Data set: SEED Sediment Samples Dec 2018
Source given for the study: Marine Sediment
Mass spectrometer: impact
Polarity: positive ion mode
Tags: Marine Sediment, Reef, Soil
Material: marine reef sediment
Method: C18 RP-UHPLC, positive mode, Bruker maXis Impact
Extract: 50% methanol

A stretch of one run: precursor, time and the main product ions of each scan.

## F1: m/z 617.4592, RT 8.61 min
strong (>30%): 617.460
medium (5-30%): 393.970 475.994 477.991 540.007 558.017 583.372 583.876 584.371
weak (<5%): 158.964 216.926 226.952 227.989 269.944 274.929 289.943 290.928 292.927 331.954 349.971 351.958 353.959 391.980 413.983 415.973 455.990 478.980 615.381

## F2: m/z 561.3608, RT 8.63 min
strong (>30%): 561.360
weak (<5%): 82.945 158.965 184.888 311.294 312.294 558.343 559.137 559.519

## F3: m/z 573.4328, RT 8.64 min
strong (>30%): 573.434
medium (5-30%): 539.348 539.850
weak (<5%): 200.954 540.353 571.354

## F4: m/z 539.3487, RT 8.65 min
strong (>30%): 539.347
medium (5-30%): 200.952 311.292
weak (<5%): 64.981 206.893 226.954 256.263 282.279 312.295 336.926

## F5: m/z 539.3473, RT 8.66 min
strong (>30%): 539.347
medium (5-30%): 200.951
weak (<5%): 64.981 90.977 140.068 256.270 282.280 311.296 312.294

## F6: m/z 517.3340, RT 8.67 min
strong (>30%): 517.334
weak (<5%): 89.059 311.292 316.263 515.389

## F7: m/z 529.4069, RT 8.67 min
strong (>30%): 529.406
medium (5-30%): 200.953 311.294 495.826
weak (<5%): 184.888 190.923

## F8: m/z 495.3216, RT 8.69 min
strong (>30%): 495.320
medium (5-30%): 158.963 311.292
weak (<5%): 90.976 184.888 493.230 493.318

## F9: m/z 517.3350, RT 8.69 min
strong (>30%): 517.336
weak (<5%): 128.951 311.297

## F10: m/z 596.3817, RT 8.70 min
strong (>30%): 200.952 596.383
medium (5-30%): 90.978 133.085 158.965 283.266 326.900 336.933 352.909

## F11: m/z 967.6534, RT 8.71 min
strong (>30%): 967.656
medium (5-30%): 226.951
weak (<5%): 90.977 158.963 200.955 216.922 218.919 312.295 336.922 352.914 420.901 430.915 488.887 556.869 624.858 965.617

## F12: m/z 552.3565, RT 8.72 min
strong (>30%): 552.355
weak (<5%): 184.885 226.950 337.309 338.314 550.629

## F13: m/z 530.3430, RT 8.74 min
strong (>30%): 530.341
medium (5-30%): 200.952
weak (<5%): 64.979 216.921 337.311

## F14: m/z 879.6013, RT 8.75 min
strong (>30%): 879.601
weak (<5%): 158.961 200.949 216.925 226.950 280.901 336.927 472.905 876.546

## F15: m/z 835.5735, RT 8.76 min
strong (>30%): 835.575
weak (<5%): 158.963 226.952 362.924 833.561

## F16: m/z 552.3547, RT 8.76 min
strong (>30%): 158.965 550.628 552.353
medium (5-30%): 184.886

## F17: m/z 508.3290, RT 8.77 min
strong (>30%): 508.328
weak (<5%): 184.888

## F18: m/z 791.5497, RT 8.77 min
strong (>30%): 791.550
weak (<5%): 789.536

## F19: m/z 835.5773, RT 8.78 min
strong (>30%): 835.574
medium (5-30%): 158.964 226.951 362.925
weak (<5%): 90.977 200.953 216.921 307.264 368.885 430.922 498.889 832.528 833.544

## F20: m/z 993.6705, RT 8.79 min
strong (>30%): 993.668
medium (5-30%): 158.963 200.949 216.921 226.952 310.928 378.911 514.892 582.886
weak (<5%): 446.897 524.825

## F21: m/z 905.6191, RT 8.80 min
strong (>30%): 905.617
weak (<5%): 216.920 226.951 362.931

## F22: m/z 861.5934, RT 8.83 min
strong (>30%): 861.592
weak (<5%): 158.965 200.951 216.923 226.951 320.865 338.312 837.855 859.560

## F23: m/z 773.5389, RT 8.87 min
strong (>30%): 773.540
weak (<5%): 226.953 310.927 329.244 362.926 708.470

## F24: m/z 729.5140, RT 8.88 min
strong (>30%): 729.512
weak (<5%): 200.954 226.952

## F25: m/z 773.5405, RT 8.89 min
strong (>30%): 773.539
medium (5-30%): 226.950
weak (<5%): 140.065 158.964 174.954 200.953 294.864 329.239 362.860 362.925 430.915 750.155 771.984

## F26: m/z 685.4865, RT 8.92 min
strong (>30%): 685.487
weak (<5%): 158.964 200.953 206.892 216.921 218.919 226.953 353.287 410.859 620.919 683.425

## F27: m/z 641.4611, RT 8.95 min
strong (>30%): 641.460
medium (5-30%): 158.964 200.952 283.265 311.291 312.296 638.389 638.602 639.387
weak (<5%): 307.257

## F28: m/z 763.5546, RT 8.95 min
strong (>30%): 226.951 763.555
medium (5-30%): 90.976 158.964 200.953 216.923 227.956 232.912 294.937 352.900 739.463 739.798 761.546

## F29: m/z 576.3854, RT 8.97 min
strong (>30%): 574.370 576.383
medium (5-30%): 574.871
weak (<5%): 184.889 200.953 242.847

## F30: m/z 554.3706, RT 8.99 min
strong (>30%): 552.355 554.375
medium (5-30%): 158.963 184.892 216.923 226.952 551.635 552.856
weak (<5%): 200.952 551.338 552.618

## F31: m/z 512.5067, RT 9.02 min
strong (>30%): 256.264 283.263 510.344 510.847 512.502
medium (5-30%): 184.887 257.265 274.271 284.265
weak (<5%): 128.955 228.226 229.232 252.878 285.271

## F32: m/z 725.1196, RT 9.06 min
strong (>30%): 725.121
medium (5-30%): 200.951 216.926 226.948 320.862 393.302 625.376 625.698 680.767 681.088 715.464
weak (<5%): 158.963 654.926 722.962

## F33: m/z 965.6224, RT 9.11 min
strong (>30%): 965.623
medium (5-30%): 158.964 226.950 488.896 899.588 900.076
weak (<5%): 200.953 294.938 307.264 352.899 352.922 354.896 362.932 378.912 422.888 430.919 556.873 624.865 816.485 817.504

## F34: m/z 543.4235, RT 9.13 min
strong (>30%): 543.423
medium (5-30%): 200.952
weak (<5%): 64.977 158.965 184.890 201.952 226.947 252.875 256.265 311.291 362.848 540.535 541.535

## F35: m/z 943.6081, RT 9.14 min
strong (>30%): 943.607
medium (5-30%): 200.952 218.918 226.953 404.910 794.480 877.568
weak (<5%): 90.977 216.923 227.958 336.926 420.894 878.072 878.556 879.075 907.086

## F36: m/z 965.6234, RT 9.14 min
strong (>30%): 226.951 965.615
medium (5-30%): 90.975 140.068 158.966 200.951 216.924 294.941 310.926 352.910 362.924 420.886 430.923 488.889 556.888 624.862 626.819 899.583 900.081 900.587 921.600

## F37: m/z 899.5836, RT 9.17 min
strong (>30%): 226.953 899.583
medium (5-30%): 90.976 140.069 158.964 200.952 216.924 352.905 362.930 420.905 750.959 834.048
weak (<5%): 284.921 294.939 307.265 336.926 394.880 446.901 488.894 514.800 556.871 751.453 833.539

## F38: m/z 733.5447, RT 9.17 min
strong (>30%): 733.542
medium (5-30%): 158.963 200.951 226.951 730.486 730.980 731.481
weak (<5%): 326.916

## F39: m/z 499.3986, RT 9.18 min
strong (>30%): 158.964 499.399
medium (5-30%): 90.977 184.889 226.953
weak (<5%): 226.876 252.877 294.937

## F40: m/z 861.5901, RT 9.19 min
strong (>30%): 861.591
weak (<5%): 158.962 200.954 216.924 226.950 320.865 336.933 388.852 394.893 420.884 524.818 833.536 838.859

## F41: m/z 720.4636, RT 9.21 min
strong (>30%): 720.461
medium (5-30%): 174.953 200.950 226.954 242.938 310.924 320.863 718.782
weak (<5%): 90.976 158.963 216.920 227.203 252.882 284.844 308.262 310.834 336.929 378.822 378.913 388.850

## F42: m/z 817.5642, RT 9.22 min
strong (>30%): 817.564
weak (<5%): 90.977 158.965 200.952 216.919 218.929 226.950 227.203 310.928 352.916 378.915 410.870 748.803 814.522 815.519

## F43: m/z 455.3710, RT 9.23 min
strong (>30%): 455.371
medium (5-30%): 184.889
weak (<5%): 216.933

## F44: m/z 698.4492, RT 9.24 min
strong (>30%): 698.450
medium (5-30%): 158.963 226.951
weak (<5%): 90.977 140.070 200.951 218.920 226.880 227.202 362.929 370.876 664.445

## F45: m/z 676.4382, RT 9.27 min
strong (>30%): 676.438
medium (5-30%): 200.953 227.200 336.925
weak (<5%): 90.977 158.962 202.956 216.923 218.923 226.951 268.938 402.816 404.919 472.901 656.081 656.412 674.759

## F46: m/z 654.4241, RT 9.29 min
strong (>30%): 654.423
weak (<5%): 158.965 184.886 200.954 216.924 226.950 227.200 228.207 252.874 258.912 320.860 554.341 619.503

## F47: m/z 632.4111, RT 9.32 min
strong (>30%): 632.410
weak (<5%): 158.964 200.954 226.952 227.200 228.203 294.861 362.850 612.388 630.731

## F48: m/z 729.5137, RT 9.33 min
strong (>30%): 200.952 226.952 320.863 729.518
medium (5-30%): 90.977 158.961 184.890 216.925 252.876 321.862 388.845 556.876 632.912 685.434 698.451 704.459 727.465 727.973

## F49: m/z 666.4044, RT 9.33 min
strong (>30%): 632.412 632.912
medium (5-30%): 158.964 200.953 226.952 326.902 633.411 633.915 663.417 664.446
weak (<5%): 90.981 201.957 216.921 283.264 336.928 394.880 632.826 663.934

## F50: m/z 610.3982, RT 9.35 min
strong (>30%): 610.397
medium (5-30%): 200.952
weak (<5%): 226.949 227.201 228.207 336.928

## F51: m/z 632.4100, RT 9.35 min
strong (>30%): 226.951 632.411
medium (5-30%): 90.977 158.964 200.953 226.878 294.865 362.854
weak (<5%): 184.893 227.202 227.945 242.848 430.840
